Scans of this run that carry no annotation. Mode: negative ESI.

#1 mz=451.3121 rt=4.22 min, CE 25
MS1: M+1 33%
128.1592 6
174.9556 10
301.9023 13
451.3118 100

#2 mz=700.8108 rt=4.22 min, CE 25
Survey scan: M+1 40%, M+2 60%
105.8614 65
271.9426 59
304.9170 100
410.0195 66
488.8318 75

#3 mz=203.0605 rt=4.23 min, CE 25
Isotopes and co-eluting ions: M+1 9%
114.9378 7
118.9657 9
156.9992 8
161.0130 100
203.0605 20

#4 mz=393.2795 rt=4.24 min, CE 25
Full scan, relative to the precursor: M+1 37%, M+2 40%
174.9557 77
188.9334 53
189.0081 79
214.9951 100
324.8632 58
325.1851 86
349.1422 51

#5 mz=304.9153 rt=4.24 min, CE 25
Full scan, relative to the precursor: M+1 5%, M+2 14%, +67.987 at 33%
146.9608 17
174.9559 100

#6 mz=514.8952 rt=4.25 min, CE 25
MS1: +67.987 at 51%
174.9561 100
242.9444 42
310.8711 5
310.9341 8
385.1926 29

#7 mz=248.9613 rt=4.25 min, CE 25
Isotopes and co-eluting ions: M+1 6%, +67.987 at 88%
112.9849 100
180.9119 15
180.9231 8

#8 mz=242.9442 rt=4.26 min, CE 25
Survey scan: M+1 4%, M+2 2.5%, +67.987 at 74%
146.9608 27
174.9560 100

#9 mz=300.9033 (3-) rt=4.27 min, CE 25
164.9270 100
174.9555 17
186.9393 8
232.9172 10
254.9263 7
255.2340 12

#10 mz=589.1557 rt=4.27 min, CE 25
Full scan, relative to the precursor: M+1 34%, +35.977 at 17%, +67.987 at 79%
104.8813 7
112.9848 24
174.9561 68
215.1115 10
215.1315 16
242.9449 17
248.9615 18
316.8872 11
385.1932 100
453.1821 10

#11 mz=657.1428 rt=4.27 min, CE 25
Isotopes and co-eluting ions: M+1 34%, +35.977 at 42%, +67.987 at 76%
97.9868 13
112.1089 14
174.9559 85
193.9232 13
215.7996 26
242.9447 33
301.9037 15
385.1919 100
453.1849 17
582.4945 14

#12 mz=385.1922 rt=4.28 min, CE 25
112.9849 50
180.9728 11
248.9045 12
248.9609 4
316.8920 2
355.1796 6
357.1973 11
385.1924 100

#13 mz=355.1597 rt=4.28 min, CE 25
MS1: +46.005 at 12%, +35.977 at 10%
99.9250 9
115.9197 7
116.9280 24
174.9561 3
176.1239 2
218.9521 2
218.9825 15
314.3840 2
325.1460 2
343.1608 2
355.1595 100

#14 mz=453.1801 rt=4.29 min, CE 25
112.9850 76
146.9604 4
174.9559 31
180.9728 14
214.1164 6
214.1392 9
248.9020 11
248.9613 16
316.8904 8
338.8820 6
385.1925 100

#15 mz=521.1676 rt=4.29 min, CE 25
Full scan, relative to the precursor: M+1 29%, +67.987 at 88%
94.9645 5
112.9849 39
134.8994 5
174.9560 67
180.9731 12
214.0974 14
214.1181 5
242.9456 7
248.9021 7
248.9611 13
316.8871 11
316.9500 6
385.1923 100

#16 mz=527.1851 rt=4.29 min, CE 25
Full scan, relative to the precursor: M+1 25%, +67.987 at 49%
112.9852 100
180.9744 15
248.9052 19
254.9181 19
301.9018 26
323.2216 61
459.1454 29
487.1013 14

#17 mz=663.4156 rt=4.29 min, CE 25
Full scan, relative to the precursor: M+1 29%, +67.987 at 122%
112.9855 17
213.8359 15
213.8593 13
301.9062 12
323.2217 10
385.1939 100
520.3146 6
531.1173 6
595.4283 89
601.1215 8

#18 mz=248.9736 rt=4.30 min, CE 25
112.9850 100
180.9120 11
180.9233 8
248.9741 78

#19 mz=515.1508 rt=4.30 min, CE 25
174.9560 100
242.9441 25
310.9334 5
385.1923 42
515.1517 32

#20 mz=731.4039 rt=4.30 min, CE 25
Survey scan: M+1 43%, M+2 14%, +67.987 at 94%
88.9824 6
112.9850 9
174.9560 9
201.8602 5
214.1981 13
266.8829 7
385.1924 100
407.7137 6
419.3082 7
595.4269 55

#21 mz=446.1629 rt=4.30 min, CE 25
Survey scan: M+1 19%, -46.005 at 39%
103.9192 22
174.9560 100
213.8053 44
242.9443 55
301.9469 15
340.3755 12
357.1758 42
401.1649 28
446.1627 14

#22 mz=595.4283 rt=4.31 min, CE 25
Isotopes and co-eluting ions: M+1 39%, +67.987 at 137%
112.9845 6
271.3222 2
301.9036 4
323.2224 2
595.4280 100

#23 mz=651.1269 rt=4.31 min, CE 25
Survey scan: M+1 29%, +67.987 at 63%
75.0332 12
174.9557 59
242.9443 21
276.8059 11
304.9142 30
385.1939 20
395.1879 48
515.1500 100

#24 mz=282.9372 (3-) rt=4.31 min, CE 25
110.3288 11
111.3031 14
146.1013 11
146.9605 100
152.9782 30
213.7651 15
213.7858 46
214.9505 30
500.7208 14

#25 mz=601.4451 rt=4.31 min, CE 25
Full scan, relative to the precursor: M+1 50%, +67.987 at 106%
86.0967 17
106.1053 15
215.7993 15
255.2348 77
323.2205 100
533.4596 25

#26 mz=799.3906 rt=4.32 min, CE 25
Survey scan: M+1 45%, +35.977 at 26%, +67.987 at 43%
118.8452 9
118.8570 12
174.9554 27
216.1054 16
385.1934 100
460.5016 10
595.4308 46
670.1145 11
769.7332 13
784.4836 11

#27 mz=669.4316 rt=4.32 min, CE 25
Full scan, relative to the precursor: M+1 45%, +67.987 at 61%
98.0352 12
112.9853 30
255.2335 52
309.9445 12
323.2212 100
471.3373 14
533.4589 20
603.1222 13
654.6556 11

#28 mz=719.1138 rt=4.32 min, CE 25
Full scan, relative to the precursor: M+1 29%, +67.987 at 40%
149.1822 18
174.9567 25
184.1277 19
214.7938 39
248.2878 18
301.9023 21
304.9152 43
515.1486 100
563.0370 22

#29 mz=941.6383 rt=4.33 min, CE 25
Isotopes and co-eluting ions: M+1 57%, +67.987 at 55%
97.0372 15
106.8634 15
108.9939 15
215.0345 36
360.1674 18
385.1934 38
481.9128 15
595.4258 100
791.1555 17
805.6622 26

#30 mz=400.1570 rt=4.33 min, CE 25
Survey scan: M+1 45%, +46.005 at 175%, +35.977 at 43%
99.9249 100
112.9851 49
115.9203 53
144.9236 36
355.1593 84

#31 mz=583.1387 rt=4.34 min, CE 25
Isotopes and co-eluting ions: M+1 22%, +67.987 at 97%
85.9823 8
174.9557 100
242.9444 57
301.9605 8
304.9149 15
385.1938 26
515.1508 62

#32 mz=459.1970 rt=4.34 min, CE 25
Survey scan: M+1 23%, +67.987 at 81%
83.9208 16
84.8728 19
112.9852 99
174.9550 32
215.9169 29
220.0295 20
254.9201 37
255.2337 46
274.7060 18
312.0317 18
323.2204 100

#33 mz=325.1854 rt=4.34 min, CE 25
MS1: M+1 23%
126.9054 6
144.9424 5
174.9562 8
189.0079 22
261.2182 4
325.1852 100

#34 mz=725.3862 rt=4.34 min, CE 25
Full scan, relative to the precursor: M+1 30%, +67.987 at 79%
134.1286 10
174.9416 7
174.9558 44
278.9525 8
301.9023 18
385.1934 100
453.1817 10
595.4339 12
725.3857 63

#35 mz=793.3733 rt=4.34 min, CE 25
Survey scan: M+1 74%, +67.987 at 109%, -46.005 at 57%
174.1587 24
174.9555 53
196.0261 24
214.0663 81
216.1369 23
301.9096 31
336.0493 21
385.1937 76
401.2167 25
515.1509 34
725.3844 100

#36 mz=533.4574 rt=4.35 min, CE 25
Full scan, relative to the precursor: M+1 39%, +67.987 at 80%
78.9199 5
255.2340 100
418.9058 5
533.4589 49

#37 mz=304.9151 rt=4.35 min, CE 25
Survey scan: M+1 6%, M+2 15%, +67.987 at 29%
146.9609 16
174.9560 100

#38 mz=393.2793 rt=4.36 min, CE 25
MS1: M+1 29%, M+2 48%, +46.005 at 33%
106.1310 46
161.0048 47
189.0075 54
208.2127 48
215.1400 100
262.9388 59
313.1527 50
325.1826 64

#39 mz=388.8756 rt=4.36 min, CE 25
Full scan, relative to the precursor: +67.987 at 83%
85.0126 11
85.9669 10
104.8586 9
146.9612 10
149.8160 8
174.9564 100
252.9076 11

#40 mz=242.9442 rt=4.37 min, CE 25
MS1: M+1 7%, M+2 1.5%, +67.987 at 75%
146.9608 26
174.9560 100

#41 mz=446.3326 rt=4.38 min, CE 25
77.0877 4
77.9527 5
82.9112 6
174.9560 100
242.9448 41
310.8744 12
357.1732 11
446.3322 66

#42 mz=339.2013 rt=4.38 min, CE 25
134.9766 7
186.9291 7
301.8990 7
339.2018 100

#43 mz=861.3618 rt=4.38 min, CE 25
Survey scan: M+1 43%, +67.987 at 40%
80.9518 47
104.0247 49
140.0291 47
174.9557 56
258.7160 44
312.9450 57
515.1528 72
725.3866 100

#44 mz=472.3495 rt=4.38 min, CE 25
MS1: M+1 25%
118.0845 6
155.8943 6
268.8880 9
268.9551 6
333.0176 6
472.3489 100

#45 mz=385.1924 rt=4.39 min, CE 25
112.9850 89
180.8987 4
180.9731 19
248.9053 24
248.9611 7
316.8944 4
355.1812 6
357.1974 9
385.1923 100

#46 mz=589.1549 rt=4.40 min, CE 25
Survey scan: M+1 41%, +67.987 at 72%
112.9848 49
174.9563 66
180.9724 15
199.9074 11
215.1221 32
242.9440 23
248.9606 40
304.9170 18
316.8899 23
384.8734 19
385.1906 100

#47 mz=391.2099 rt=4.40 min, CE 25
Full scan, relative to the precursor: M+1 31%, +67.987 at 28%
102.9560 25
112.9852 17
141.8860 12
174.9554 34
217.9553 13
245.0852 12
254.9233 72
260.8700 13
275.7510 14
347.1461 37
391.2106 100

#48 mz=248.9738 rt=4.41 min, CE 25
112.9849 100
180.9120 12
180.9235 9
248.9740 84

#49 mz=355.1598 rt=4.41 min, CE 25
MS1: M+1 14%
81.9996 3
96.0769 3
99.9254 9
115.9199 8
116.9278 24
150.9471 4
174.9562 8
190.9868 5
214.1335 14
218.9502 7
218.9826 45
355.1596 100

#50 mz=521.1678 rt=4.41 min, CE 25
112.9851 100
174.9560 44
180.9732 38
199.2091 9
232.9164 9
248.9614 31
316.8888 22
338.8795 11
352.0643 9
385.1930 67

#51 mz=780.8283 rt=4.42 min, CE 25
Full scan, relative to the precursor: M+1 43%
129.9008 24
233.8736 29
304.9160 100
446.0524 23
753.3589 28

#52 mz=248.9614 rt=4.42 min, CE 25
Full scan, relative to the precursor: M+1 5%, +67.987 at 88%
112.9850 100
180.9119 13
180.9233 9

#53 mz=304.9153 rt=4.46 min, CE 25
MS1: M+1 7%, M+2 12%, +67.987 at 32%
146.9608 16
174.9560 100

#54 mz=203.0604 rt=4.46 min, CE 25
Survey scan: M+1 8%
114.9379 7
118.9658 9
156.9986 10
158.9974 4
161.0130 100
203.0605 24

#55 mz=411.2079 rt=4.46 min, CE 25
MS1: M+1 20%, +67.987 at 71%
146.9595 3
206.9155 5
206.9722 6
265.0211 2
274.9048 6
301.9059 4
381.1994 7
383.2119 7
411.2083 100

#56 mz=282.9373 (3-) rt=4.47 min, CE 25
88.4770 9
146.9608 100
146.9822 12
152.9783 18
174.9564 13
184.7573 10
213.8096 30
214.9493 20
301.9436 13
419.8176 11
429.7258 10
615.5635 11

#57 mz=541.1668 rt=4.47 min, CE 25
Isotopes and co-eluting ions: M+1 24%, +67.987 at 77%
146.9605 7
174.9558 100
217.9546 11
268.8850 15
268.9559 12
280.7070 6
322.1027 6
378.8858 7
404.8618 8
411.2086 74
458.9450 6
541.1653 61

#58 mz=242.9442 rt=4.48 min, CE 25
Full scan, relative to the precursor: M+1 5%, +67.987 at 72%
146.9608 27
174.9560 100

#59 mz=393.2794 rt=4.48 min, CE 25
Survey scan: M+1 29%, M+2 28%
89.0236 100
132.1552 42
174.9563 48
278.9198 43
289.7439 41
325.1857 83

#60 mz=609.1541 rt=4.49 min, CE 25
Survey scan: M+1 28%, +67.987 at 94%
114.0304 22
168.9560 24
174.9561 67
214.2602 56
304.9149 33
352.2005 23
411.2107 42
418.1582 24
438.1225 26
503.5450 23
541.1661 100

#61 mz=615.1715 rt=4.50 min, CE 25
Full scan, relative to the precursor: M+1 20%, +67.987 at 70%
174.9560 70
215.2247 10
242.9440 14
274.9055 7
342.8942 8
410.8832 6
411.2082 100
479.2026 9
547.1357 7
587.6149 6

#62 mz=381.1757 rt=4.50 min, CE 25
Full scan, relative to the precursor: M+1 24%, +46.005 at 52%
99.9257 9
101.0294 8
115.9204 7
116.9282 24
174.9565 19
176.9603 9
194.0361 7
214.2440 19
244.8983 8
381.1749 100

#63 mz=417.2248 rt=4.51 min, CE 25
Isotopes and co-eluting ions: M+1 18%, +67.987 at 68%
112.9848 89
132.9836 14
212.9346 36
235.9694 15
280.9209 74
281.2497 76
349.2393 100
373.1643 65
417.2235 94

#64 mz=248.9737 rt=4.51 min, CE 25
112.9850 100
180.9120 10
180.9232 8
248.9741 69

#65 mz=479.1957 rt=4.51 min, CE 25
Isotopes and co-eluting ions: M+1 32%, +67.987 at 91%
146.9610 8
174.9562 36
274.9047 11
342.8923 6
411.2081 100

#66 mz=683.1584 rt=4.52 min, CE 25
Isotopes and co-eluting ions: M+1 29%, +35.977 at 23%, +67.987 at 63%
149.0808 9
174.9565 75
242.9439 33
410.8725 11
411.2075 100
420.4256 10
479.1952 22
534.2737 11
645.5455 12
650.3945 11

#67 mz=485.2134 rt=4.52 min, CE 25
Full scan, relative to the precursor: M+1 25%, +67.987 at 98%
101.9649 10
112.9850 82
212.9335 18
214.8020 30
280.9214 30
281.2491 48
302.9380 13
348.9055 12
349.2385 100
417.1683 14

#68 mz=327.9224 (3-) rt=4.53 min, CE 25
103.6325 7
110.2044 6
163.9941 7
191.9467 100
217.9596 8
257.2877 8
282.2537 15
452.4286 7
519.2964 8
784.7348 8

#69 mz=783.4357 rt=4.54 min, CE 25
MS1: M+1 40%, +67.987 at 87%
301.9034 31
331.1358 15
411.2078 100
647.4630 66

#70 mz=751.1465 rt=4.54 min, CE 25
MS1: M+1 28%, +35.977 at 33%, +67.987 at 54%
174.9559 100
214.8360 42
242.9448 44
411.2077 77
479.1969 26

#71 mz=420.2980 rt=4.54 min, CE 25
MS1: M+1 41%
148.9562 36
216.9444 100
284.9322 46
374.3976 21

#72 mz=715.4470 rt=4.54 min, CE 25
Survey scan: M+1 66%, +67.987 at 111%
88.9856 10
224.1426 15
411.2091 77
647.4569 100

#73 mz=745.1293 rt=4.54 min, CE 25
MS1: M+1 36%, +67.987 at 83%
170.8302 13
174.9563 31
181.1761 13
304.9153 37
411.2109 21
461.1604 14
541.1683 100
571.0176 14
666.3398 15

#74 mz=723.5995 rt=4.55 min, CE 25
283.2653 100
284.2715 5
592.6319 5
723.6026 23

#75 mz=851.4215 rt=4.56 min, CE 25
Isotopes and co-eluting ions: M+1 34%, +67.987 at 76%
97.9443 20
174.9563 20
272.8130 25
331.2777 25
411.2082 100
615.2391 26
645.3041 20
647.4633 55

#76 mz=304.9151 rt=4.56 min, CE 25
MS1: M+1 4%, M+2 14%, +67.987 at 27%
146.9609 17
174.9560 100

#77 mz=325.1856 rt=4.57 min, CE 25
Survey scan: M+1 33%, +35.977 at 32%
104.9536 5
126.9043 6
144.9037 5
144.9430 8
146.9609 9
163.9465 3
174.9564 10
188.9494 8
189.0082 23
216.2435 6
278.8542 4
325.1844 100

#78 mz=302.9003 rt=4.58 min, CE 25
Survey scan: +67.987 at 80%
112.3701 11
166.9237 100
174.9557 27
214.6813 24
222.9689 9
227.4872 12

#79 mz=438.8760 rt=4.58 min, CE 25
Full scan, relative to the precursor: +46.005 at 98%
125.9426 33
151.7135 32
166.9240 62
174.9559 100
236.6142 40
266.4630 34

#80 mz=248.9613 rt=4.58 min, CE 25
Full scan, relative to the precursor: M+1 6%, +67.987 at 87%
112.9850 100
180.9118 12
180.9230 8

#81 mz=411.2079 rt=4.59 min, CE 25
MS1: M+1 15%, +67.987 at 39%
91.9818 1
206.9155 3
206.9737 1
274.9034 4
281.2519 1
363.1874 2
381.1982 8
383.2120 6
411.2083 100

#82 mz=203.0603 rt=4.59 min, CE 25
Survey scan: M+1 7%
114.9380 9
118.9656 9
156.9992 9
158.9976 4
161.0130 100
203.0604 25

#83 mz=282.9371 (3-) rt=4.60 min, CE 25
117.7475 11
128.0581 10
146.9607 100
146.9822 19
152.9783 20
174.9562 13
184.3181 10
199.3902 10
214.9489 25
324.7686 11
329.5063 11
424.1661 12
427.7160 11
522.9338 12

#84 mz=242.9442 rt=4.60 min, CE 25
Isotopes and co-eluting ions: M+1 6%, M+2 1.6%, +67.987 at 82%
146.9608 26
174.9560 100

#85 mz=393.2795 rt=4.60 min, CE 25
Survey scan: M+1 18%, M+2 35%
96.1049 28
170.8926 28
174.9565 50
189.0087 39
189.9331 30
214.1659 100
301.9055 48
325.1857 65

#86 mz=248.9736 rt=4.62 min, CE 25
112.9850 100
180.9121 14
180.9235 8
248.9741 90

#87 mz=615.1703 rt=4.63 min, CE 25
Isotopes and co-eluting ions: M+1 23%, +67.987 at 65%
112.9845 22
142.1119 17
174.9560 52
242.9451 27
274.9045 34
342.8923 42
410.8788 53
411.2107 100
491.9344 19
556.1353 20
574.8635 19

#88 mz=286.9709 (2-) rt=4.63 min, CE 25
82.5845 6
91.0829 5
112.9849 6
150.9466 8
156.8957 6
156.9995 6
172.9767 7
174.9566 10
190.9871 10
209.7403 5
218.9560 7
218.9828 100
275.6337 5
572.7376 6

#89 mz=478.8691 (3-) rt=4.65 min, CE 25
85.6656 14
134.9378 15
174.9559 30
206.9166 32
213.7883 66
237.9668 14
274.9052 100
330.6205 15
342.8915 86
411.2084 67
981.7136 15
1017.2507 15
1158.0718 15
1215.3096 16

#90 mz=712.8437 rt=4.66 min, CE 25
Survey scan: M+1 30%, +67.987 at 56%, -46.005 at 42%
112.9849 17
174.9560 15
215.1802 18
215.2008 10
278.9146 11
304.9146 100
308.2383 11
372.9070 12
440.8916 11
479.9074 10
644.8063 9

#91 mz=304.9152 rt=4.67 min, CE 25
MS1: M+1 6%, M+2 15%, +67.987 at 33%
146.9608 15
174.9560 100

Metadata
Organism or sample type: Homo sapiens
Acquired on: ABI Sciex 6600 TripleTOF
Preparation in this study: Cells washed with PBS, extracted with cold methanol/acetonitrile (1:1), dried, redissolved in acetonitrile/water; HILIC (BEH Amide) with ammonium acetate/hydroxide and acetonitrile gradient; AB Sciex 6600 TripleTOF, positive and negative modes.
Genotype: wild type
Strain: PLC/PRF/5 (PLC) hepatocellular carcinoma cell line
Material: Cultured cells
Sample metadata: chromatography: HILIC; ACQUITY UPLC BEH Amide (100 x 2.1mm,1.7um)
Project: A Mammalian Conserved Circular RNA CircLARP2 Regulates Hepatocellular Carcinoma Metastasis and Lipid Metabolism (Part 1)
